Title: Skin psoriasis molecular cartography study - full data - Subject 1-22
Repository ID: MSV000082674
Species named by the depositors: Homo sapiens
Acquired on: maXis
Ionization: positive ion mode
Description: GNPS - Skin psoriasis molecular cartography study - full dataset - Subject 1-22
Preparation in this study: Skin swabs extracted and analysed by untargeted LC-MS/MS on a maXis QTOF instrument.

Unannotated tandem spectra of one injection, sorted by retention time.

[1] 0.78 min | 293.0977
peak_mz, norm. int.
88.0376, 41
88.9502, 60
114.0553, 51
125.0982, 60
132.0670, 100
134.0443, 55
160.0582, 99
161.0663, 50
192.9471, 29
201.1030, 44
227.1617, 44
250.9411, 43
270.9666, 24
293.0987, 22

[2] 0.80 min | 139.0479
peak_mz, norm. int.
84.9574, 38
98.9807, 29
113.8816, 45
114.9704, 22
116.9634, 100
120.9792, 30
121.0272, 30
121.0447, 46
139.0477, 27

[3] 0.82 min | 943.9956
peak_mz, norm. int.
282.1337, 10
347.1223, 16
366.1012, 10
390.0089, 17
430.1614, 21
611.7770, 19
662.0630, 6
668.3130, 4
679.9988, 7
701.2296, 16
713.4852, 6
713.9472, 11
770.0264, 8
776.8100, 15
850.9086, 8
857.1364, 3
857.1771, 7
861.4837, 11
861.9097, 7
870.5456, 17
943.9983, 100

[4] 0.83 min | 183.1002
peak_mz, norm. int.
96.0948, 13
97.0638, 44
97.9678, 82
111.9510, 40
113.9646, 35
117.9784, 33
123.0544, 33
131.9741, 47
141.9575, 53
143.9570, 35
151.9651, 23
159.9696, 100
161.9688, 40
165.0905, 26
165.1212, 26
177.9816, 34
183.0984, 77

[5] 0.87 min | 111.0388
peak_mz, norm. int.
87.0072, 83
88.0236, 70
96.0071, 23
97.0050, 72
97.0324, 100

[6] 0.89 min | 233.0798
peak_mz, norm. int.
119.0887, 34
173.0802, 19
174.0833, 34
197.1366, 24
199.0981, 25
201.0073, 37
214.1900, 28
217.0976, 37
217.1445, 38
233.0782, 100

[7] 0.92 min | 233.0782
peak_mz, norm. int.
118.0475, 39
151.0035, 42
199.0897, 21
209.9604, 34
211.0536, 51
212.0077, 70
217.0800, 35
233.0801, 100

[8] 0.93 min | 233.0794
peak_mz, norm. int.
93.9669, 10
99.0520, 26
105.0337, 31
127.1095, 23
135.0770, 31
157.0901, 17
162.0369, 28
163.0685, 34
169.0551, 14
169.1301, 22
169.9844, 33
173.0782, 28
176.9724, 19
217.1119, 49
217.1414, 14
218.1209, 32
233.0805, 100

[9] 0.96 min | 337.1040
peak_mz, norm. int.
180.0641, 22
195.9576, 39
196.9858, 18
217.0476, 20
230.0832, 28
259.9002, 17
265.0112, 24
267.0637, 23
279.2724, 26
291.9951, 16
303.9639, 21
337.1085, 100

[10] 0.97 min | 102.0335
peak_mz, norm. int.
88.0245, 100
100.0298, 96

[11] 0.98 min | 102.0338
peak_mz, norm. int.
79.0164, 59
84.9592, 32
88.0248, 100
97.0306, 57

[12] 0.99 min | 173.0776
peak_mz, norm. int.
85.0270, 38
114.0940, 43
146.0994, 35
150.0132, 31
155.1080, 44
173.0767, 100

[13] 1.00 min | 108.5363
peak_mz, norm. int.
87.0058, 41
89.5084, 59
90.0635, 31
90.7175, 12
91.3928, 6
98.5135, 100

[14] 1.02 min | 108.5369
peak_mz, norm. int.
98.0100, 26
98.5109, 100

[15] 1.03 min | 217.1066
peak_mz, norm. int.
95.0491, 34
111.0419, 44
112.8698, 23
120.0799, 7
125.0914, 28
141.0852, 25
153.0230, 39
155.0685, 8
155.0858, 27
163.9837, 40
174.9840, 32
181.0899, 27
183.1012, 24
193.0410, 27
198.1398, 41
201.1199, 22
217.1063, 100

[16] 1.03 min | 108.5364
peak_mz, norm. int.
87.0053, 40
97.5128, 30
98.5101, 100
99.0500, 12
99.8370, 9

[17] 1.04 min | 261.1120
peak_mz, norm. int.
89.9655, 39
125.0381, 28
140.0317, 17
147.0839, 37
147.1249, 19
180.8653, 4
196.0355, 44
207.1383, 34
243.1114, 15
244.1229, 36
261.1148, 100

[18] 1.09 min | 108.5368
peak_mz, norm. int.
80.0607, 54
87.0035, 100
99.0915, 10
105.0153, 80

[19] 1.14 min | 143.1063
peak_mz, norm. int.
83.0316, 39
100.0358, 49
107.0830, 49
124.9737, 60
125.0959, 100
143.1027, 87

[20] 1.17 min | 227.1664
peak_mz, norm. int.
85.9296, 11
90.9753, 26
109.1065, 36
113.0199, 51
149.0590, 100
163.1093, 34
168.1158, 30
186.9608, 30
209.1507, 9
211.0999, 10
227.1678, 29

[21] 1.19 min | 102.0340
peak_mz, norm. int.
79.0200, 100
88.0229, 84
97.0292, 89

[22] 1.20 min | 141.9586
peak_mz, norm. int.
81.0689, 100
82.0258, 28
97.1049, 51
107.0810, 98
125.0960, 84

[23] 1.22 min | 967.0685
peak_mz, norm. int.
196.1191, 12
349.1362, 23
433.9421, 23
452.4306, 19
505.7833, 26
521.1391, 20
543.0667, 12
545.9567, 17
546.9930, 16
550.0239, 8
552.2173, 22
565.9709, 18
574.7016, 14
597.9553, 3
601.9042, 13
610.9509, 10
678.0042, 22
686.9680, 14
722.1237, 20
755.0399, 16
777.0479, 22
789.9686, 20
842.6995, 31
843.6346, 17
883.7984, 13
906.9675, 12
907.6621, 25
921.1033, 15
922.0197, 100
922.1353, 18
923.0350, 25
925.4343, 6
942.8538, 12
962.9387, 23

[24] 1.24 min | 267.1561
peak_mz, norm. int.
115.1090, 67
136.0797, 49
158.9293, 56
165.1262, 87
173.0958, 65
231.0613, 72
231.1429, 59
231.2910, 11
244.0919, 54
244.8721, 100
249.1430, 61
251.1301, 56
251.1899, 63
260.7920, 33
264.0025, 76

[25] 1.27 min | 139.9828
peak_mz, norm. int.
83.0516, 35
84.9556, 11
94.0710, 32
97.0265, 32
102.9730, 17
121.9827, 24
126.0427, 9
131.9717, 23
139.9806, 100

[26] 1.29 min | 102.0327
peak_mz, norm. int.
85.0270, 100
99.9900, 48

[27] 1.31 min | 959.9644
peak_mz, norm. int.
438.8298, 18
456.9577, 31
460.3893, 26
517.4288, 20
580.9566, 23
628.9525, 30
653.7207, 24
692.7897, 21
721.6054, 22
735.9341, 10
764.2939, 25
784.8809, 14
803.0632, 36
820.4683, 17
835.9091, 24
861.0630, 22
897.1216, 21
917.1012, 21
922.9924, 17
940.7914, 3
957.9932, 23
959.9623, 100

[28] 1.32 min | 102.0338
peak_mz, norm. int.
79.0182, 38
88.0217, 31
97.0265, 100
100.0358, 23

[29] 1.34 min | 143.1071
peak_mz, norm. int.
84.0419, 28
85.0637, 15
98.9551, 23
111.0357, 34
125.0955, 50
131.0644, 32
143.1049, 100

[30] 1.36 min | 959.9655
peak_mz, norm. int.
233.0723, 20
242.1671, 30
431.0111, 16
501.1400, 28
525.0266, 16
533.7583, 33
552.7408, 19
602.6996, 22
605.8809, 27
606.7669, 16
668.8064, 22
692.8005, 18
696.7672, 20
796.9180, 19
815.8743, 20
871.2436, 8
957.9933, 39
959.9589, 100

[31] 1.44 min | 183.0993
peak_mz, norm. int.
89.9373, 17
90.9488, 14
95.0822, 19
97.0638, 13
97.9690, 19
107.0913, 7
109.0650, 19
113.9654, 47
117.9784, 15
123.0434, 18
123.0809, 9
124.9560, 22
135.0544, 18
140.9626, 21
140.9791, 11
141.9611, 19
143.9618, 16
159.9706, 43
159.9957, 14
165.0880, 16
167.0555, 8
179.9709, 2
183.1005, 100

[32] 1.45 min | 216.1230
peak_mz, norm. int.
163.1143, 98
173.0750, 61
174.1017, 67
175.9928, 75
176.1774, 47
183.1047, 100

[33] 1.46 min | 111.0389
peak_mz, norm. int.
88.0216, 99
97.0246, 67
97.0403, 100
99.0097, 67
109.0359, 39

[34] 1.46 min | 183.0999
peak_mz, norm. int.
84.9556, 30
95.0492, 37
97.9695, 54
97.9885, 17
113.9645, 29
125.0293, 26
125.9847, 31
130.9714, 26
131.9763, 26
137.0648, 26
141.9201, 22
141.9571, 36
143.9951, 27
155.0686, 35
159.9689, 100
160.8776, 12
161.9713, 33
164.0144, 31
165.0573, 17
165.0931, 44
165.1098, 35
166.0984, 49
169.0734, 22
177.9776, 28
183.1006, 99

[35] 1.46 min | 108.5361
peak_mz, norm. int.
87.0036, 51
90.9468, 32
96.0086, 42
97.5128, 96
98.5123, 100

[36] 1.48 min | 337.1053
peak_mz, norm. int.
101.0624, 47
201.8424, 17
203.1465, 32
291.1161, 29
310.8794, 20
321.0489, 15
329.7881, 37
337.1103, 100

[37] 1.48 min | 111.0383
peak_mz, norm. int.
79.0217, 87
87.0035, 91
97.0266, 100
99.0303, 76

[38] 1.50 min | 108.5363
peak_mz, norm. int.
90.9487, 46
91.1858, 19
98.0121, 54
98.5122, 100

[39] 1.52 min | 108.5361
peak_mz, norm. int.
90.9487, 100
91.0739, 48
96.0065, 95
100.0537, 26

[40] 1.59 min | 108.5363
peak_mz, norm. int.
86.0051, 67
87.0091, 100
87.0517, 18
87.0907, 12
